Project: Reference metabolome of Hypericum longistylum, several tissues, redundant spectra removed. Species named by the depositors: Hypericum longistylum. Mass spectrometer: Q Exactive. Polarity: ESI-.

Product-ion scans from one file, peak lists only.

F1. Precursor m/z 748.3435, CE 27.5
(61.988, 100)

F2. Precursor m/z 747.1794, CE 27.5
(85.030, 5) (93.035, 2) (127.040, 2) (135.046, 1) (161.025, 2) (191.056, 100) (192.060, 4) (243.030, 1) (261.041, 2) (353.088, 16) (354.091, 2)

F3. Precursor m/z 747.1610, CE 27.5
(59.014, 1) (61.988, 3) (65.003, 2) (93.035, 3) (107.014, 6) (119.051, 2) (125.025, 2) (133.030, 4) (135.046, 2) (150.032, 2) (151.004, 39) (152.007, 1) (165.056, 2) (177.019, 3) (191.057, 3) (195.066, 3) (215.056, 2) (230.960, 24) (271.061, 4) (275.092, 1) (351.018, 100) (352.021, 11)

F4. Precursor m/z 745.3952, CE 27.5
(153.020, 2) (154.028, 1) (180.007, 1) (181.015, 2) (181.050, 1) (182.022, 9) (195.066, 2) (206.058, 1) (207.067, 1) (223.061, 5) (224.069, 100) (225.074, 10) (361.202, 40) (362.205, 5) (471.127, 10) (472.131, 1) (608.261, 10) (609.265, 2)

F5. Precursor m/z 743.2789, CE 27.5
(81.035, 4) (123.082, 2) (125.025, 4) (125.061, 3) (165.092, 19) (166.096, 1) (191.072, 1) (209.082, 100) (210.085, 7) (251.092, 4) (371.135, 19) (372.138, 2)

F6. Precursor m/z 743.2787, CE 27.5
(81.035, 3) (122.038, 1) (123.082, 1) (125.025, 5) (125.061, 2) (151.004, 1) (165.092, 21) (166.096, 1) (209.082, 100) (210.085, 6) (371.135, 16) (372.138, 2)

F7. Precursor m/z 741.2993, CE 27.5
(85.030, 5) (87.009, 1) (93.035, 3) (111.045, 1) (119.050, 1) (127.040, 2) (163.040, 2) (173.046, 1) (191.056, 100) (192.060, 5) (337.093, 31) (338.096, 3)

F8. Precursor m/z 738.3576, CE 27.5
(61.988, 100) (80.965, 1)

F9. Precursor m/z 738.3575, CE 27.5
(61.988, 100)

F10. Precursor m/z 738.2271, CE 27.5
(85.030, 6) (87.009, 1) (93.035, 2) (111.045, 1) (127.040, 2) (135.045, 2) (161.025, 2) (173.045, 1) (179.035, 2) (191.056, 100) (192.060, 4) (222.077, 2) (353.088, 17) (354.091, 2) (384.130, 3)

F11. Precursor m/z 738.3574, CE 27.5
(61.988, 100)

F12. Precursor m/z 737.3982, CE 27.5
(59.014, 2) (61.988, 48) (71.014, 2) (80.965, 1) (83.050, 4) (85.030, 2) (89.025, 1) (101.025, 1) (163.113, 3) (165.129, 2) (169.124, 3) (171.103, 2) (191.056, 12) (209.118, 100) (210.122, 7) (227.129, 15) (235.082, 2) (253.093, 5) (255.030, 1) (407.077, 2) (445.208, 4) (640.140, 1)

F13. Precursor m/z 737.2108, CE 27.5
(85.030, 9) (93.035, 5) (127.040, 3) (191.056, 100) (192.060, 5) (243.030, 3) (255.030, 18) (256.037, 5) (268.037, 4) (269.045, 8) (270.053, 3) (283.025, 3) (285.040, 3) (296.033, 10) (297.040, 9) (325.035, 4) (407.077, 20) (447.072, 5) (448.078, 4) (503.135, 10) (545.145, 5) (640.144, 10)

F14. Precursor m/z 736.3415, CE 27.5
(61.988, 100) (209.118, 2) (291.197, 1)

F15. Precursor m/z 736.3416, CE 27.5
(61.988, 100)

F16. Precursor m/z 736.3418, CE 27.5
(61.988, 100)

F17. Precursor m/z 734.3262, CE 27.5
(61.988, 100) (209.119, 2)

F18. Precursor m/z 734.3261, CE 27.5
(61.988, 100) (209.118, 2)

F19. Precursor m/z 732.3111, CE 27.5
(61.988, 100) (197.118, 1) (209.119, 1)

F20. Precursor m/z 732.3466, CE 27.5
(61.988, 100)

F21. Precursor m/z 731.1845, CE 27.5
(69.889, 1) (85.030, 1) (93.035, 2) (111.045, 2) (119.050, 50) (120.054, 3) (155.035, 2) (163.040, 100) (164.044, 5) (173.046, 4) (191.056, 14) (243.030, 2) (261.040, 3) (337.093, 41) (338.096, 4) (393.082, 1)

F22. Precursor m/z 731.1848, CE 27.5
(85.030, 3) (93.035, 3) (111.045, 2) (119.050, 56) (120.054, 2) (127.040, 1) (155.035, 2) (163.040, 100) (164.044, 5) (173.046, 5) (191.056, 43) (192.060, 2) (261.040, 1) (337.093, 60) (338.097, 6)

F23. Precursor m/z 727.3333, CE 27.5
(59.014, 3) (61.988, 6) (71.014, 4) (79.055, 2) (101.025, 3) (125.025, 3) (191.057, 4) (201.113, 25) (207.140, 4) (209.118, 100) (210.122, 7) (227.129, 24) (235.082, 6) (251.128, 5) (253.093, 10) (437.204, 4) (445.207, 17) (463.217, 3) (629.323, 6) (637.323, 3) (667.395, 5) (727.331, 33)

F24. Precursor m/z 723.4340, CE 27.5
(59.014, 3) (71.014, 2) (83.050, 4) (89.025, 2) (101.025, 2) (113.025, 1) (163.113, 3) (165.129, 2) (209.118, 100) (210.122, 7) (227.129, 11) (235.082, 1) (253.093, 7) (277.217, 48) (278.221, 5) (445.208, 1)

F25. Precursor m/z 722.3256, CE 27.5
(61.988, 100)

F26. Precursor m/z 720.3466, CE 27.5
(61.988, 100)

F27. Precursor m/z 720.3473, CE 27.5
(61.988, 100) (209.118, 3) (211.134, 1) (273.171, 1)

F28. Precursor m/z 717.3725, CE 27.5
(59.014, 4) (61.988, 12) (71.014, 3) (83.050, 3) (89.024, 2) (101.024, 2) (113.025, 1) (163.113, 2) (165.129, 2) (183.139, 6) (191.108, 1) (193.123, 2) (209.118, 64) (210.122, 5) (211.134, 100) (212.137, 7) (227.129, 11) (235.082, 4) (253.093, 7) (445.207, 1) (447.224, 9) (448.227, 1)

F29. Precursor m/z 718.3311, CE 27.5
(61.988, 100) (211.134, 2)

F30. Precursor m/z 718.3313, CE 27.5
(61.988, 100) (197.118, 1) (209.119, 1) (211.134, 2)

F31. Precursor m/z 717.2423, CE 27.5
(59.014, 5) (125.024, 4) (151.004, 7) (173.061, 5) (175.040, 13) (177.019, 5) (199.040, 24) (217.051, 7) (243.030, 85) (244.033, 5) (259.023, 4) (261.040, 100) (262.043, 8) (303.051, 12) (375.072, 6) (417.082, 15) (435.094, 4) (459.092, 8) (477.104, 47) (478.108, 6) (519.114, 85) (520.117, 12)

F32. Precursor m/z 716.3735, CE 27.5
(61.988, 100) (69.755, 1)

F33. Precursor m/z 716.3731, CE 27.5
(61.988, 100)

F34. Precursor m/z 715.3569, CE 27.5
(59.014, 5) (61.988, 7) (71.014, 3) (83.051, 3) (89.024, 2) (101.025, 3) (109.066, 4) (163.113, 4) (165.129, 2) (207.103, 9) (209.118, 100) (210.121, 7) (211.134, 22) (225.113, 4) (227.129, 8) (235.082, 2) (253.093, 7) (401.235, 2) (445.209, 3) (637.324, 7) (638.327, 2) (655.336, 5)

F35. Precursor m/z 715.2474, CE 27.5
(71.014, 2) (81.035, 1) (85.030, 1) (121.103, 5) (122.038, 1) (123.082, 5) (165.092, 100) (166.096, 7) (191.036, 2) (191.072, 11) (209.082, 6) (371.135, 92) (372.138, 11)

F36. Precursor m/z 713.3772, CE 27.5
(59.014, 17) (71.014, 4) (89.024, 3) (93.035, 3) (101.025, 4) (167.108, 3) (179.144, 2) (183.139, 6) (191.056, 4) (195.139, 8) (205.123, 7) (211.134, 100) (212.137, 7) (223.134, 75) (224.137, 6) (235.082, 4) (253.093, 7) (361.204, 2) (447.223, 8) (459.223, 11) (635.346, 4) (653.356, 4)

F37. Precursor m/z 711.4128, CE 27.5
(78.959, 26) (96.970, 3) (127.044, 2) (127.113, 2) (152.996, 33) (163.114, 2) (171.007, 6) (201.113, 27) (202.116, 2) (209.118, 29) (227.128, 3) (255.233, 100) (256.237, 12) (363.123, 2) (693.405, 10) (694.403, 2) (711.411, 99)

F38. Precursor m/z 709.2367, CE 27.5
(59.014, 1) (71.014, 1) (85.030, 6) (87.009, 1) (93.035, 3) (119.050, 1) (121.102, 3) (123.082, 3) (127.040, 1) (163.040, 2) (165.092, 55) (166.096, 3) (173.045, 2) (191.056, 100) (192.060, 4) (209.083, 1) (337.093, 28) (338.096, 3) (371.135, 30) (372.138, 4)

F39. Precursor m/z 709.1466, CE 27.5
(65.003, 2) (83.014, 1) (107.014, 5) (119.050, 2) (125.025, 1) (133.030, 1) (151.004, 44) (152.008, 1) (177.019, 1) (203.974, 1) (229.051, 1) (230.960, 26) (231.964, 1) (271.061, 5) (351.018, 100) (352.022, 10) (403.140, 2)

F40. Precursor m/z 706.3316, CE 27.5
(61.988, 100)

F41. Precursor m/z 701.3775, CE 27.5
(59.014, 7) (71.014, 1) (89.025, 1) (101.025, 1) (183.139, 6) (193.124, 2) (211.134, 100) (212.137, 7) (235.082, 2) (253.093, 4) (429.213, 1) (447.223, 9) (448.226, 1) (623.345, 2)

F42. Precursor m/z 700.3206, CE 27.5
(61.988, 100) (171.103, 1) (197.118, 2)

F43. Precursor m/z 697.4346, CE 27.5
(80.965, 8) (87.045, 20) (166.027, 5) (209.082, 11) (219.103, 5) (221.082, 19) (235.098, 5) (247.098, 5) (265.144, 7) (277.145, 21) (305.140, 100) (306.145, 16) (345.209, 6) (373.202, 5) (374.210, 35) (375.180, 18) (375.218, 17) (376.188, 5) (444.251, 39) (445.257, 11) (679.428, 6) (697.438, 29)

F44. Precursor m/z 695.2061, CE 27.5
(69.897, 2) (85.030, 7) (87.009, 2) (93.035, 4) (107.050, 2) (111.045, 2) (127.041, 2) (133.030, 1) (134.038, 4) (135.045, 56) (136.049, 2) (155.035, 1) (161.024, 4) (173.046, 3) (179.035, 51) (180.038, 3) (191.056, 100) (192.060, 4) (353.088, 83) (354.091, 10)

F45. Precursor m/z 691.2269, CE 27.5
(59.014, 5) (63.024, 4) (65.003, 6) (71.014, 3) (83.014, 4) (89.025, 3) (107.014, 13) (113.025, 3) (121.030, 11) (151.004, 41) (165.129, 18) (169.015, 3) (178.999, 17) (183.139, 48) (184.142, 3) (209.118, 4) (227.129, 100) (228.132, 6) (251.129, 3) (301.035, 68) (302.039, 6) (389.182, 27)

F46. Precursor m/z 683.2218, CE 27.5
(59.014, 1) (71.014, 2) (85.030, 2) (91.055, 1) (107.087, 4) (109.066, 5) (119.051, 2) (133.066, 1) (151.077, 100) (152.080, 5) (163.040, 2) (177.056, 9) (191.056, 16) (195.066, 4) (353.087, 2) (357.119, 86) (358.123, 9)

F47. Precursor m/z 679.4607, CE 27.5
(61.988, 3) (71.050, 3) (125.061, 18) (151.040, 7) (177.020, 3) (219.067, 14) (221.081, 6) (223.098, 7) (233.082, 7) (234.089, 6) (235.098, 34) (236.103, 5) (247.098, 8) (248.104, 4) (303.160, 30) (304.164, 5) (315.159, 3) (373.202, 75) (374.206, 19) (375.211, 7) (442.272, 20) (679.466, 100)

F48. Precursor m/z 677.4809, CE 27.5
(125.061, 5) (137.097, 2) (222.090, 1) (231.102, 2) (233.082, 1) (235.097, 9) (247.097, 9) (261.113, 1) (269.155, 1) (271.170, 2) (289.144, 1) (301.145, 1) (302.152, 4) (303.159, 6) (315.160, 11) (316.164, 1) (371.223, 6) (372.228, 2) (373.202, 52) (374.206, 7) (385.240, 2) (677.481, 100)

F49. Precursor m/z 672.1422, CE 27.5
(61.988, 1) (107.014, 2) (108.022, 1) (121.030, 2) (125.025, 2) (151.004, 9) (163.004, 2) (178.999, 5) (227.035, 2) (243.030, 7) (254.021, 2) (255.030, 19) (256.033, 2) (271.025, 38) (272.030, 5) (283.024, 1) (299.020, 1) (300.028, 83) (301.034, 34) (302.040, 3) (609.148, 100) (610.151, 20)

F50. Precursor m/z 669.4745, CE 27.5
(78.959, 1) (111.045, 6) (123.045, 2) (123.081, 2) (151.040, 10) (152.996, 1) (177.019, 1) (177.092, 1) (193.087, 2) (203.071, 3) (207.066, 4) (208.074, 2) (209.081, 3) (221.082, 82) (222.087, 9) (235.098, 8) (287.201, 1) (301.144, 1) (319.156, 10) (320.159, 2) (361.203, 4) (669.474, 100)

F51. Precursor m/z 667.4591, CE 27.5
(111.046, 5) (123.045, 2) (123.082, 2) (151.040, 8) (179.108, 2) (180.043, 2) (203.071, 4) (207.067, 5) (208.074, 6) (209.082, 6) (221.082, 83) (222.088, 9) (223.098, 14) (235.098, 16) (236.103, 2) (249.113, 17) (275.128, 2) (319.155, 5) (361.201, 3) (443.281, 26) (444.284, 5) (667.462, 100)

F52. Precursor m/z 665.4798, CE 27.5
(123.045, 1) (125.061, 5) (137.098, 1) (151.040, 8) (166.027, 1) (177.019, 1) (179.035, 1) (180.043, 2) (207.103, 2) (217.087, 3) (221.082, 6) (222.089, 3) (223.097, 3) (235.098, 72) (236.103, 9) (247.097, 1) (249.113, 7) (301.217, 1) (333.171, 5) (334.176, 1) (375.218, 6) (665.480, 100)

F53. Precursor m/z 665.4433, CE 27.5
(111.045, 5) (123.045, 2) (151.040, 10) (193.087, 3) (203.072, 4) (209.082, 2) (221.082, 100) (222.089, 19) (223.097, 4) (235.098, 22) (236.103, 3) (249.113, 6) (290.152, 4) (319.155, 3) (320.162, 5) (322.142, 34) (323.145, 2) (333.170, 2) (375.217, 8) (377.197, 9) (445.260, 3) (447.276, 3)

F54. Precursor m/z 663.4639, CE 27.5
(125.061, 5) (137.098, 1) (151.040, 1) (222.090, 1) (231.103, 2) (235.097, 8) (247.097, 10) (248.102, 1) (271.170, 2) (301.143, 1) (302.154, 3) (303.160, 6) (315.161, 9) (316.163, 1) (327.234, 1) (371.223, 7) (372.227, 2) (373.202, 55) (374.205, 8) (385.238, 2) (619.477, 1) (663.464, 100)

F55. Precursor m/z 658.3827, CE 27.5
(61.988, 100)

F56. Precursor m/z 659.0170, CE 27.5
(59.014, 64) (132.982, 2) (157.036, 1) (159.015, 1) (174.993, 25) (192.959, 2) (201.026, 16) (202.027, 1) (217.003, 100) (218.006, 3) (343.037, 2) (359.015, 32) (360.017, 4) (374.992, 49) (375.996, 2) (517.003, 10) (518.003, 1)

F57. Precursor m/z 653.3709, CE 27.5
(79.019, 2) (95.050, 3) (111.045, 3) (125.061, 2) (139.040, 8) (151.040, 6) (165.020, 2) (179.108, 15) (180.043, 3) (203.071, 2) (207.066, 4) (208.074, 2) (209.082, 3) (221.082, 74) (222.089, 18) (223.098, 84) (224.101, 6) (233.082, 3) (235.098, 4) (429.265, 100) (430.268, 16) (653.370, 23)

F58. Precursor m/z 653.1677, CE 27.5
(61.988, 7) (229.014, 47) (230.021, 9) (243.030, 4) (257.009, 50) (258.016, 15) (259.024, 3) (271.025, 12) (283.025, 16) (307.060, 2) (389.030, 13) (515.025, 20) (516.029, 4) (529.041, 10) (540.105, 3) (541.041, 15) (566.085, 3) (567.094, 7) (584.096, 100) (585.100, 22) (616.088, 5) (653.167, 12)

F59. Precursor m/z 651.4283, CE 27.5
(71.049, 7) (111.045, 13) (165.092, 7) (205.088, 7) (207.066, 18) (208.074, 12) (209.082, 26) (219.067, 8) (221.082, 20) (233.082, 36) (261.114, 7) (275.129, 100) (276.135, 18) (289.145, 5) (343.192, 4) (359.186, 9) (361.202, 35) (371.186, 35) (372.191, 4) (413.237, 5) (414.241, 44) (415.245, 11)

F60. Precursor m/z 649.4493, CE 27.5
(79.055, 1) (111.045, 4) (123.082, 1) (187.113, 1) (208.075, 1) (219.067, 1) (221.082, 7) (231.103, 1) (233.082, 8) (255.138, 1) (257.155, 2) (288.137, 4) (289.144, 6) (301.145, 13) (302.147, 1) (357.208, 8) (358.214, 2) (359.186, 58) (360.190, 6) (371.221, 2) (605.460, 1) (649.449, 100)

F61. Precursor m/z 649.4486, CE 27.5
(111.045, 5) (123.045, 2) (123.082, 1) (151.040, 7) (177.020, 1) (180.043, 2) (193.087, 2) (203.072, 3) (207.066, 4) (208.074, 4) (209.082, 2) (219.067, 1) (221.082, 51) (222.089, 11) (233.082, 2) (235.097, 7) (289.144, 2) (301.145, 1) (319.155, 1) (359.186, 17) (360.191, 2) (649.449, 100)

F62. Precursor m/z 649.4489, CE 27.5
(78.959, 2) (87.045, 1) (111.046, 4) (151.040, 1) (152.996, 1) (221.082, 6) (231.102, 2) (233.082, 8) (247.098, 2) (257.154, 1) (273.115, 1) (273.146, 1) (288.136, 3) (289.145, 7) (301.145, 10) (343.191, 8) (357.207, 8) (358.212, 2) (359.186, 47) (360.189, 7) (371.222, 2) (649.449, 100)

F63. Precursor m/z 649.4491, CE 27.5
(57.034, 1) (111.045, 3) (123.082, 1) (151.040, 1) (208.074, 1) (221.082, 6) (231.103, 2) (233.082, 7) (234.086, 1) (247.097, 1) (257.154, 2) (288.137, 3) (289.144, 7) (301.145, 11) (302.148, 1) (357.207, 5) (358.213, 1) (359.186, 50) (360.190, 6) (371.224, 2) (605.458, 1) (649.449, 100)
